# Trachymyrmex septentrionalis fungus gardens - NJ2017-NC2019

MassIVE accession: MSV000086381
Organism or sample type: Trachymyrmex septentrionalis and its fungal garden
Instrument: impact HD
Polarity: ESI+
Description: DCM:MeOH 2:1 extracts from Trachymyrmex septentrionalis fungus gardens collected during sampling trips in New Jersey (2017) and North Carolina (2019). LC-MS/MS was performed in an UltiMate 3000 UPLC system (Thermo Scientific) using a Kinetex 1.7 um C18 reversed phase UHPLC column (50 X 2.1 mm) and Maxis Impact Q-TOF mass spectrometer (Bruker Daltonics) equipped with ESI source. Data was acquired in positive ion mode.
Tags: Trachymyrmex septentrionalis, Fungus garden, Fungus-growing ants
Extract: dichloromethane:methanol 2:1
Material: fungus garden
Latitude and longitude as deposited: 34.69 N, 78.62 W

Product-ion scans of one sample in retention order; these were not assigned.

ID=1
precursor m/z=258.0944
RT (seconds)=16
Ion m/z	height [%]
71.0349	4
86.0609	24
98.9509	20
104.0744	65
124.0094	41
124.9705	100
125.0133	4
166.0378	9
184.0507	57
258.0943	4

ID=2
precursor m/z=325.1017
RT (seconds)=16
Ion m/z	height [%]
68.9948	12
84.9918	100
96.9941	32
99.0102	12
108.9956	21
115.0075	15
127.0098	51
136.0327	11
145.0233	28
175.0340	65

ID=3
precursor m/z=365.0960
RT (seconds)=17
Ion m/z	height [%]
138.0276	5
175.0369	9
186.9515	4
187.0364	6
203.0330	33
205.0486	4
209.0098	4
212.0693	4
215.0303	4
365.0972	100

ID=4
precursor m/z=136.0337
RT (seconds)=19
Ion m/z	height [%]
66.9898	4
82.0044	5
91.9886	11
92.9773	2
94.0053	8
109.0194	3
110.0026	15
119.0049	100
120.0060	6
136.0333	39

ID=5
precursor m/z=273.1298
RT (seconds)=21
Ion m/z	height [%]
86.0243	17
96.0472	27
114.0238	24
138.0638	100
142.0218	16
142.0584	27
181.1087	15
184.0739	85
209.1098	15
227.1203	16

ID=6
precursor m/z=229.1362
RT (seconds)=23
Ion m/z	height [%]
70.0269	18
86.0246	4
96.0488	5
114.0239	11
142.0588	89
143.0607	11
154.0612	4
170.0580	5
172.0714	7
229.1358	100

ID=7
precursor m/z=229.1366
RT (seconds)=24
Ion m/z	height [%]
70.0272	13
96.0471	9
114.0248	8
114.0595	3
116.0394	5
124.0469	4
124.9937	4
142.0588	100
143.0629	6
229.1365	96

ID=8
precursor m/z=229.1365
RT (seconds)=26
Ion m/z	height [%]
70.0272	16
96.0455	5
114.0231	10
116.0383	4
124.0449	4
126.0611	3
142.0590	100
143.0632	5
170.0570	10
229.1351	82

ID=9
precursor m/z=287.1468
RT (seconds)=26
Ion m/z	height [%]
86.0247	14
98.0256	16
110.0649	77
128.0521	15
143.0533	11
152.0808	53
156.0768	77
228.1140	32
241.1379	100
242.1393	14

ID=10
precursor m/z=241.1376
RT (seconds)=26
Ion m/z	height [%]
84.0442	8
128.0787	6
144.0736	3
152.0801	2
168.0799	2
196.0766	15
239.1204	2
241.1370	100

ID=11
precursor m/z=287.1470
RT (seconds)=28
Ion m/z	height [%]
86.0245	26
98.0253	21
110.0644	69
128.0519	25
143.0548	15
152.0806	41
156.0764	77
228.1157	57
241.1366	100
242.1403	15

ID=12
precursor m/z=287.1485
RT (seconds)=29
Ion m/z	height [%]
86.0259	13
98.0253	13
101.0005	18
110.0643	18
128.0540	22
143.0555	17
156.0764	17
183.0879	12
228.1155	100
241.1354	14

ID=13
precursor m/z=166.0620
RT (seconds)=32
Ion m/z	height [%]
77.0011	5
79.0180	4
84.9235	3
91.0198	9
93.0358	10
103.0213	84
104.0256	8
119.0427	3
120.0507	100
121.0537	10

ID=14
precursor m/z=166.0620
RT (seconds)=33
Ion m/z	height [%]
77.0017	4
79.0175	7
91.0194	10
93.0348	7
95.0148	3
103.0215	92
104.0246	6
119.0430	3
120.0506	100
121.0539	8

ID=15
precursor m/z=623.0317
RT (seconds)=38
Ion m/z	height [%]
393.9633	18
413.9701	12
415.9664	11
455.9822	15
475.9894	18
477.9848	34
540.0039	87
541.0063	10
558.0148	28
623.0318	100

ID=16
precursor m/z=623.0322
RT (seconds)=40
Ion m/z	height [%]
331.9427	11
393.9624	21
413.9690	14
415.9655	12
455.9824	19
475.9903	23
477.9851	35
540.0035	93
558.0149	30
623.0312	100

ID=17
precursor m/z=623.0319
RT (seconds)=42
Ion m/z	height [%]
331.9431	14
393.9628	25
413.9706	16
415.9658	14
455.9815	21
475.9908	23
477.9845	36
540.0035	98
558.0154	34
623.0314	100

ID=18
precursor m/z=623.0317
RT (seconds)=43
Ion m/z	height [%]
331.9430	12
393.9630	21
413.9701	13
415.9659	12
455.9821	18
475.9887	20
477.9849	37
540.0030	91
558.0144	28
623.0315	100

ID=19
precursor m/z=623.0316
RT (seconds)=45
Ion m/z	height [%]
331.9424	11
393.9624	18
413.9703	13
415.9654	12
455.9824	17
475.9896	18
477.9848	34
540.0035	92
558.0144	29
623.0315	100

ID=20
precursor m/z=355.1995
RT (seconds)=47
Ion m/z	height [%]
86.0245	12
128.0527	62
151.0595	12
179.0587	13
183.0902	60
264.1187	100
265.1217	13
306.1436	13
323.1703	26
355.1991	23

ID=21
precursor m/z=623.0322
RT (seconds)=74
Ion m/z	height [%]
331.9431	12
393.9627	20
413.9717	12
415.9648	14
455.9816	19
475.9894	20
477.9848	37
540.0038	87
558.0154	32
623.0319	100

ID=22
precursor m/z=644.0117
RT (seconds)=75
Ion m/z	height [%]
328.4846	5
337.4911	5
602.0240	26
644.0103	100

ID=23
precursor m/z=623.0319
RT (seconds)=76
Ion m/z	height [%]
331.9409	9
393.9621	17
413.9698	12
415.9651	11
455.9812	18
475.9896	19
477.9854	33
540.0038	90
558.0151	27
623.0317	100

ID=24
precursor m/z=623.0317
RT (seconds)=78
Ion m/z	height [%]
331.9426	12
393.9627	20
413.9698	13
415.9657	11
455.9823	18
475.9886	19
477.9849	35
540.0039	89
558.0148	29
623.0320	100

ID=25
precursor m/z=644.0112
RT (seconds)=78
Ion m/z	height [%]
602.0165	11
603.0209	6
622.0182	5
644.0116	100

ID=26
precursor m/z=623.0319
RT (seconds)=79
Ion m/z	height [%]
331.9441	10
393.9620	20
413.9693	13
415.9660	11
455.9821	18
475.9890	20
477.9853	36
540.0043	96
558.0159	31
623.0316	100

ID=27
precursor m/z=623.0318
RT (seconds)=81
Ion m/z	height [%]
331.9426	12
393.9628	21
413.9700	14
415.9658	12
455.9819	18
475.9890	21
477.9849	38
540.0035	94
558.0153	31
623.0316	100

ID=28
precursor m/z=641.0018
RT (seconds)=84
Ion m/z	height [%]
602.0290	100
603.0239	15

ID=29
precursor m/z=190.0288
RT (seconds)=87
Ion m/z	height [%]
89.0045	11
116.0185	27
117.0190	4
144.0172	53
145.0223	6
148.0847	4
162.0300	100
163.0340	7

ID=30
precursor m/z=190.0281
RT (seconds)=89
Ion m/z	height [%]
89.0039	8
116.0191	24
117.0225	2
134.0332	3
144.0177	36
145.0212	3
162.0303	100
163.0341	7

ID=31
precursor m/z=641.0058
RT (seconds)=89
Ion m/z	height [%]
602.0237	100
603.0215	14

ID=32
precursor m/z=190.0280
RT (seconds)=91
Ion m/z	height [%]
89.0032	10
116.0187	30
117.0205	2
134.0323	2
144.0170	43
145.0209	3
162.0302	100
163.0342	7

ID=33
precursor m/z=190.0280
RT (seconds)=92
Ion m/z	height [%]
89.0036	8
116.0186	33
117.0225	3
134.0312	2
144.0173	41
145.0216	5
162.0302	100
163.0338	6

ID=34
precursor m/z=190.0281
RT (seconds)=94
Ion m/z	height [%]
89.0031	11
116.0190	42
117.0213	3
132.0523	2
144.0172	32
145.0196	3
148.0839	3
162.0304	100
163.0333	8

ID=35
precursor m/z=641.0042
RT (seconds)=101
Ion m/z	height [%]
602.0198	100
603.0156	18
641.0070	18

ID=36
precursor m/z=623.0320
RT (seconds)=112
Ion m/z	height [%]
393.9628	22
413.9698	13
415.9660	13
455.9828	22
475.9896	21
477.9852	35
540.0047	94
541.0065	12
558.0152	30
623.0318	100

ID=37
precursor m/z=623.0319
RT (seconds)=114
Ion m/z	height [%]
331.9428	11
393.9624	21
413.9708	14
415.9667	12
455.9818	18
475.9889	21
477.9849	34
540.0034	88
558.0145	31
623.0315	100

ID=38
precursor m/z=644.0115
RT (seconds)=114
Ion m/z	height [%]
297.4727	6
540.0038	7
602.0242	20
644.0121	100

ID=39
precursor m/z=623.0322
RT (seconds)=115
Ion m/z	height [%]
331.9430	12
393.9634	21
413.9705	12
415.9657	12
455.9825	18
475.9888	21
477.9854	35
540.0038	88
558.0153	29
623.0320	100

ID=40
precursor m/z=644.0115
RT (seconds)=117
Ion m/z	height [%]
582.0220	5
602.0228	37
603.0308	5
644.0101	100

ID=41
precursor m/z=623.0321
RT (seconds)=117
Ion m/z	height [%]
331.9436	9
393.9630	18
413.9698	10
415.9663	11
455.9825	15
475.9882	17
477.9854	30
540.0038	86
558.0152	27
623.0316	100

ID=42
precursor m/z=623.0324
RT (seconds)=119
Ion m/z	height [%]
331.9425	10
393.9634	18
413.9695	12
415.9652	13
455.9819	16
475.9893	20
477.9848	33
540.0038	85
558.0140	28
623.0315	100

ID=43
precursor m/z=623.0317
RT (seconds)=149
Ion m/z	height [%]
393.9633	20
413.9706	12
415.9648	13
455.9822	18
475.9879	20
477.9844	37
540.0031	87
541.0058	11
558.0144	29
623.0316	100

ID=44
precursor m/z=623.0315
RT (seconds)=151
Ion m/z	height [%]
331.9423	12
393.9626	24
413.9721	14
415.9661	12
455.9826	21
475.9895	23
477.9855	35
540.0043	92
558.0151	30
623.0318	100

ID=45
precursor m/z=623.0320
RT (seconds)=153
Ion m/z	height [%]
331.9424	12
393.9614	19
413.9703	13
415.9650	13
455.9821	17
475.9888	18
477.9847	32
540.0034	88
558.0144	29
623.0311	100

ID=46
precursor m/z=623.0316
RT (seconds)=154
Ion m/z	height [%]
331.9433	11
393.9635	21
413.9697	14
415.9662	12
455.9811	19
475.9893	22
477.9848	38
540.0042	95
558.0155	30
623.0320	100

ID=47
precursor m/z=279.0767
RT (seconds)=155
Ion m/z	height [%]
92.0150	22
95.0258	8
108.0127	67
122.0412	12
124.0572	100
155.9857	59
186.0107	31
204.0232	63
213.0947	28
279.0767	10

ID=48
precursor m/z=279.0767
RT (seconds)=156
Ion m/z	height [%]
92.0152	26
108.0123	55
122.0412	10
124.0572	100
125.0608	6
155.9857	42
186.0110	23
204.0233	58
213.0942	22
279.0768	7

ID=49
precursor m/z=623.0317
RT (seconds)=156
Ion m/z	height [%]
331.9437	9
393.9631	18
413.9702	11
415.9653	13
455.9827	16
475.9897	16
477.9846	30
540.0037	82
558.0153	27
623.0317	100

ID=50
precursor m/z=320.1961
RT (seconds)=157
Ion m/z	height [%]
86.0258	8
105.0009	85
122.0303	7
128.0528	51
134.0313	10
136.0338	6
140.0818	6
176.0837	100
261.1443	57
262.1480	6

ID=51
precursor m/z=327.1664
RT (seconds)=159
Ion m/z	height [%]
91.0202	5
137.0128	3
191.0579	5
307.1354	3
325.1488	10
327.1665	100

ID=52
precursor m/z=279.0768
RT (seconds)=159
Ion m/z	height [%]
92.0148	21
108.0124	62
120.0522	10
122.0429	10
124.0572	100
155.9865	36
186.0099	23
204.0229	50
213.0940	18
279.0777	8

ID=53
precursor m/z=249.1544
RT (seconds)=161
Ion m/z	height [%]
86.0250	7
103.0212	4
105.0372	98
106.0408	8
128.0520	11
132.0502	4
148.0856	20
190.1011	100
191.1039	9

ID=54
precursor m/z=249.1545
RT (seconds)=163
Ion m/z	height [%]
86.0242	10
103.0225	3
105.0371	100
106.0414	5
128.0524	12
148.0853	24
149.0877	3
190.1007	93
191.1029	9
249.1525	4

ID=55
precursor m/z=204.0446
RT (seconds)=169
Ion m/z	height [%]
89.0060	5
91.0203	4
116.0190	27
122.0027	4
144.0173	47
162.0302	100
163.0339	13

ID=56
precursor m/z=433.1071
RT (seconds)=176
Ion m/z	height [%]
271.0422	13
283.0463	100
284.0496	38
309.0605	15
313.0583	92
314.0595	13
323.0765	15
337.0604	39
349.0598	31
397.0863	16

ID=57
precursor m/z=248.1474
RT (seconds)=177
Ion m/z	height [%]
124.0561	3
132.0535	6
133.0600	13
148.0860	100
149.0890	11
188.0860	2
248.1474	50

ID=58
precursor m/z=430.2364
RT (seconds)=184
Ion m/z	height [%]
81.0340	5
84.0460	5
99.0109	7
102.0578	12
115.0080	10
123.0864	20
159.0395	35
216.1034	100
217.1080	16
430.2363	9

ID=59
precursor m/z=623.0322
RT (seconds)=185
Ion m/z	height [%]
331.9440	11
393.9619	22
413.9694	13
415.9657	14
455.9829	17
475.9895	21
477.9850	35
540.0041	94
558.0151	30
623.0319	100

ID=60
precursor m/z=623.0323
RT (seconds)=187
Ion m/z	height [%]
331.9428	12
393.9617	24
413.9693	15
415.9660	14
455.9818	18
475.9876	20
477.9844	36
540.0038	91
558.0140	30
623.0312	100

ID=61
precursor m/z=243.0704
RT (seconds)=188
Ion m/z	height [%]
103.0214	13
145.0487	22
170.0463	25
172.0628	88
173.0687	11
198.0453	100
199.0485	19
200.0616	17
216.0590	56
243.0703	56

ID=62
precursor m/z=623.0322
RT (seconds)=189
Ion m/z	height [%]
331.9417	11
393.9639	21
413.9700	14
415.9660	13
455.9822	19
475.9893	19
477.9850	37
540.0032	97
558.0150	31
623.0320	100

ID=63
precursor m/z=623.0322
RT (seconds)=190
Ion m/z	height [%]
331.9434	11
393.9626	22
413.9703	14
415.9661	12
455.9821	18
475.9894	20
477.9849	36
540.0043	90
558.0151	29
623.0317	100

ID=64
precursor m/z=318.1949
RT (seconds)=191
Ion m/z	height [%]
160.0876	5
198.1084	9
199.1116	8
212.1260	6
254.1730	53
255.1787	9
256.1889	8
300.1824	100
301.1866	21
318.1927	6

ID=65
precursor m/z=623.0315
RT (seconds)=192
Ion m/z	height [%]
331.9421	10
393.9624	18
413.9699	13
415.9660	11
455.9821	18
475.9889	19
477.9848	34
540.0031	90
558.0148	29
623.0319	100

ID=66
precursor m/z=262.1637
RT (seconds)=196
Ion m/z	height [%]
107.0178	3
133.0574	6
138.9588	3
148.0859	71
149.0892	6
157.0731	4
205.0399	3
262.1638	100

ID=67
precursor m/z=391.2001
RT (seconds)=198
Ion m/z	height [%]
137.0171	7
147.0884	6
148.0846	6
148.9990	9
171.0930	5
208.1051	6
335.1793	6
373.1925	25
389.1844	43
391.2007	100

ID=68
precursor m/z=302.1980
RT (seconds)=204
Ion m/z	height [%]
107.0667	3
157.0804	4
185.0728	3
186.1137	4
201.1326	5
284.9856	3
287.1699	4
300.1844	13
302.1989	100

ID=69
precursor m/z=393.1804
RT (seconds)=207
Ion m/z	height [%]
135.0514	12
136.0299	7
137.0172	14
148.9966	13
163.0367	23
293.1261	7
375.1681	13
391.2009	39
391.2792	9
393.1798	100

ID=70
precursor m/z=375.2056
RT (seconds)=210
Ion m/z	height [%]
119.0548	5
121.0723	9
161.0727	6
201.1481	5
299.1451	9
339.1814	16
357.1948	100
358.1960	28
373.1919	11
375.2057	88

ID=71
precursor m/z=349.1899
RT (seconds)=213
Ion m/z	height [%]
145.0748	14
159.0555	30
161.0346	25
169.0759	12
187.0875	14
201.0705	100
213.0704	13
227.0882	36
283.1563	13
329.1628	29

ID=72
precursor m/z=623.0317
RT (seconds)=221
Ion m/z	height [%]
331.9426	12
393.9619	20
413.9694	14
415.9664	11
455.9822	19
475.9898	22
477.9843	36
540.0040	93
558.0151	32
623.0313	100

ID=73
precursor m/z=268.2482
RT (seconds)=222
Ion m/z	height [%]
67.0142	2
81.0332	4
91.0199	3
95.0512	9
97.0673	4
109.0704	4
167.0505	2
198.1615	2
252.2511	13
268.2485	100

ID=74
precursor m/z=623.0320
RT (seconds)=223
Ion m/z	height [%]
331.9420	11
393.9631	15
413.9706	14
415.9658	13
455.9820	16
475.9894	20
477.9849	32
540.0035	86
558.0146	29
623.0324	100

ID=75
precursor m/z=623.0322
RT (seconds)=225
Ion m/z	height [%]
331.9425	12
393.9635	21
413.9700	13
415.9656	15
455.9822	20
475.9895	21
477.9857	37
540.0045	99
558.0151	31
623.0328	100

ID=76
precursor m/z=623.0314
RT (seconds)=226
Ion m/z	height [%]
331.9427	14
393.9628	24
413.9693	14
415.9654	15
455.9823	21
475.9901	23
477.9846	37
540.0037	96
558.0150	35
623.0320	100

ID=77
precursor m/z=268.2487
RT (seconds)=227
Ion m/z	height [%]
81.0329	3
95.0514	6
109.0694	2
123.0845	2
135.0126	2
143.0565	3
163.1234	2
169.0773	2
252.2521	9
268.2483	100

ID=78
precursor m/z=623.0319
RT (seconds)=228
Ion m/z	height [%]
331.9431	11
393.9625	19
413.9690	13
415.9671	13
455.9836	18
475.9899	19
477.9852	33
540.0039	86
558.0153	27
623.0317	100

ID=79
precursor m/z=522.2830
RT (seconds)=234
Ion m/z	height [%]
147.9776	99
148.9789	5
149.9735	5
361.2391	8
486.2606	100
487.2627	30
488.2641	9
504.2747	18
505.2771	5
522.2794	7

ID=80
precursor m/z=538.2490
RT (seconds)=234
Ion m/z	height [%]
159.0940	3
201.1057	2
502.2223	6
520.2401	21
521.2391	5
522.2393	2
535.2842	4
535.3196	5
536.2313	6
538.2488	100

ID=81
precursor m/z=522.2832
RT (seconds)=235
Ion m/z	height [%]
109.0700	7
131.0567	7
137.1046	7
147.9775	100
161.1114	9
361.2428	9
486.2598	74
487.2630	27
504.2723	14
519.3261	12

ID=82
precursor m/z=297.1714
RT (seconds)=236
Ion m/z	height [%]
145.0740	100
181.0781	22
183.0935	16
195.0964	55
209.1115	24
236.1385	38
237.1442	29
251.1625	21
282.1467	26
297.1709	39

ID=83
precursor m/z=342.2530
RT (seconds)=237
Ion m/z	height [%]
107.0533	16
130.0942	39
140.1149	41
166.0978	44
177.0309	18
184.1109	100
194.1332	24
216.1394	32
217.0668	48
226.1620	30

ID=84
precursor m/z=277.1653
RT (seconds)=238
Ion m/z	height [%]
95.0512	14
109.0338	35
111.0484	16
121.0709	100
123.0507	76
139.0849	27
173.1089	25
213.1448	30
231.1565	31
277.1646	18

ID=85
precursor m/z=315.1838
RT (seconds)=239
Ion m/z	height [%]
131.0565	19
157.0755	12
159.0552	100
160.0591	9
185.0738	14
195.0950	13
252.1364	10
269.1752	12
297.1729	8
313.1677	27

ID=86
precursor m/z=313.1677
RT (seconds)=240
Ion m/z	height [%]
131.0566	9
157.0753	8
159.0552	100
160.0586	12
185.0737	14
195.0956	6
211.0917	9
252.1348	18
267.1597	10
313.1667	28

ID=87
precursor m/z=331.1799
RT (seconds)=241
Ion m/z	height [%]
145.0371	11
157.0758	8
159.0559	10
161.0717	8
171.0568	18
203.0863	100
204.0903	14
215.0877	15
229.1045	12
331.1795	18

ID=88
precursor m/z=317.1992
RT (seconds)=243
Ion m/z	height [%]
149.0691	21
157.0395	11
171.0564	17
187.0532	100
188.0571	16
199.0540	18
203.0860	11
213.0720	25
253.1812	11
317.1992	17

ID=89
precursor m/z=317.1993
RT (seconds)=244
Ion m/z	height [%]
123.0873	28
149.0696	54
175.0879	35
187.0530	88
197.1110	40
211.1276	30
215.1235	31
253.1783	51
271.1902	42
317.1990	100

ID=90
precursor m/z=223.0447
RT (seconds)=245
Ion m/z	height [%]
73.0086	11
107.0184	8
169.0085	9
190.9804	45
191.9800	7
207.0131	53
208.0118	13
208.9921	100
209.9937	17
210.9884	10

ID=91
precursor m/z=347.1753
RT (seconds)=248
Ion m/z	height [%]
187.0531	100
199.0563	13
213.0715	13
219.0830	27
255.1607	16
269.1376	18
301.1688	19
315.1469	79
316.1514	13
347.1759	27

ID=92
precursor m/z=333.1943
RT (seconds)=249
Ion m/z	height [%]
107.0536	22
147.0527	18
173.1084	18
203.0869	100
204.0884	22
215.0869	24
229.1055	19
287.1859	24
331.1783	68
333.1908	18

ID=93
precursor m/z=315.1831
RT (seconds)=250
Ion m/z	height [%]
105.0387	9
133.0724	9
143.0567	10
147.0543	100
148.0578	9
161.0716	14
163.0878	14
171.0930	9
197.1098	13
315.1827	9

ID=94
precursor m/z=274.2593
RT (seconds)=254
Ion m/z	height [%]
70.0253	3
88.0403	8
102.0582	5
106.0539	7
121.0708	1
212.2197	1
230.2272	4
256.2485	15
257.2522	4
274.2595	100

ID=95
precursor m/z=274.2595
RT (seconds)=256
Ion m/z	height [%]
70.0266	2
88.0401	8
102.0585	4
106.0544	11
133.0361	1
212.2120	2
230.2283	3
256.2474	21
257.2513	2
274.2593	100

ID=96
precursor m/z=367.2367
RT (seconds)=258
Ion m/z	height [%]
107.0552	8
121.0711	5
143.0582	5
145.0411	5
147.0916	6
167.0849	10
253.1806	5
365.2195	12
365.2525	6
367.2354	100

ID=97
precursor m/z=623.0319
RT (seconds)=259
Ion m/z	height [%]
331.9433	11
393.9630	21
413.9706	12
415.9658	13
455.9818	17
475.9889	21
477.9853	33
540.0040	87
558.0143	26
623.0325	100

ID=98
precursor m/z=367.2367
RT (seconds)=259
Ion m/z	height [%]
95.0497	7
109.0701	7
133.0719	7
135.0888	8
154.0953	7
334.2986	100
335.3052	8
351.3273	23
365.2206	24
367.2340	86

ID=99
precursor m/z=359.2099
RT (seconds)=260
Ion m/z	height [%]
117.0364	6
155.0792	8
211.1283	7
253.1805	24
283.1532	6
328.0453	8
329.0151	11
344.0466	6
357.1955	100
359.2089	19

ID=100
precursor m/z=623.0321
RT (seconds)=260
Ion m/z	height [%]
331.9422	11
393.9629	21
413.9696	15
415.9656	14
455.9836	19
475.9898	22
477.9857	36
540.0038	93
558.0145	31
623.0319	100

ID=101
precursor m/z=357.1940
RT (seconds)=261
Ion m/z	height [%]
95.0516	18
123.0551	6
159.0924	6
197.1120	6
253.1776	12
254.1796	10
328.0491	6
337.1668	6
355.1780	11
357.1941	100

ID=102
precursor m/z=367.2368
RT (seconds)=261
Ion m/z	height [%]
72.0412	11
95.0518	13
109.0687	12
119.0548	11
133.0710	13
334.3003	100
335.3055	13
351.3263	33
365.2196	45
367.2360	38

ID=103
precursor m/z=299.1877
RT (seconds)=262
Ion m/z	height [%]
130.0486	4
131.0565	6
145.0744	100
146.0777	11
147.0903	5
169.0774	8
171.0925	4
197.1122	8
284.1634	7
299.1872	37

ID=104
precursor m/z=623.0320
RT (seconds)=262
Ion m/z	height [%]
331.9428	10
393.9633	17
413.9705	11
415.9656	10
455.9824	15
475.9899	18
477.9851	33
540.0043	82
558.0160	24
623.0312	100

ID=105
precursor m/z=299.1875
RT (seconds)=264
Ion m/z	height [%]
130.0487	4
131.0563	8
145.0744	100
146.0779	11
147.0894	5
169.0771	8
171.0932	4
197.1115	10
284.1634	8
299.1873	40

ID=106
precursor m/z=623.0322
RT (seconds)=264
Ion m/z	height [%]
393.9628	17
413.9706	12
415.9663	12
455.9832	16
475.9901	19
477.9848	35
540.0037	87
541.0068	11
558.0148	27
623.0320	100

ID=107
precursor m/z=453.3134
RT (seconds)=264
Ion m/z	height [%]
109.0333	5
119.0557	7
145.0760	6
149.1046	6
159.0938	5
299.1907	11
305.0922	8
307.1102	5
371.1386	6
453.3151	100

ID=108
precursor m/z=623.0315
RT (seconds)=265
Ion m/z	height [%]
331.9429	10
393.9635	23
413.9708	13
415.9669	14
455.9815	18
475.9889	21
477.9852	36
540.0040	92
558.0153	28
623.0310	100

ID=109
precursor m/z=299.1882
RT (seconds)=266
Ion m/z	height [%]
105.0363	7
131.0551	15
145.0741	100
146.0772	10
147.0901	8
159.0936	6
169.0766	7
197.1109	9
284.1622	7
299.1864	33

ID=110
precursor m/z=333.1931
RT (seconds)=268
Ion m/z	height [%]
109.0688	31
119.0555	41
121.0720	38
131.0555	26
133.0731	27
145.0744	44
173.1079	27
201.1442	100
203.0855	43
333.1895	36

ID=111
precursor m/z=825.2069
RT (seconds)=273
Ion m/z	height [%]
119.0144	5
147.0178	100
148.0224	10
184.0513	10
335.2074	10
365.2192	7
409.2389	5
437.1884	49
438.1928	12
823.4576	5

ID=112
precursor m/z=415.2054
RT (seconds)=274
Ion m/z	height [%]
91.0201	5
103.0220	2
105.0372	4
107.0543	8
117.0392	2
119.0549	100
120.0595	12
133.0356	3
135.0512	15
136.0578	3

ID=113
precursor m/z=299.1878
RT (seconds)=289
Ion m/z	height [%]
131.0572	19
133.0727	36
155.0595	97
159.0917	32
169.0778	32
173.1097	20
183.0949	22
197.1115	48
211.1280	70
253.1784	100

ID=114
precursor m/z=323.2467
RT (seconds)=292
Ion m/z	height [%]
95.0506	16
107.0533	26
109.0688	33
121.0721	31
123.0876	20
135.0886	55
147.0885	14
149.1061	100
163.1240	19
277.2383	33

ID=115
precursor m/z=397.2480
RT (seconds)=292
Ion m/z	height [%]
209.0932	17
223.1121	47
309.1545	100
310.1573	17
337.1642	7
349.2231	17
350.2279	8
359.1485	14
365.2229	6
397.2509	6

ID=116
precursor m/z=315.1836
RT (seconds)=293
Ion m/z	height [%]
145.0379	7
147.0539	7
157.0391	7
171.0565	14
187.0895	100
188.0927	12
199.0909	16
213.1078	14
227.1245	9
315.1835	13

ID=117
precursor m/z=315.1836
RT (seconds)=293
Ion m/z	height [%]
145.0378	9
147.0542	8
157.0394	8
171.0566	15
187.0897	100
188.0930	13
199.0906	16
213.1079	15
227.1250	8
315.1834	11

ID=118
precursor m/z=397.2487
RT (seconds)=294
Ion m/z	height [%]
121.0733	8
209.0944	17
223.1120	20
309.1557	100
310.1595	15
349.2262	21
350.2305	11
359.1447	15
395.2270	8
397.2523	9
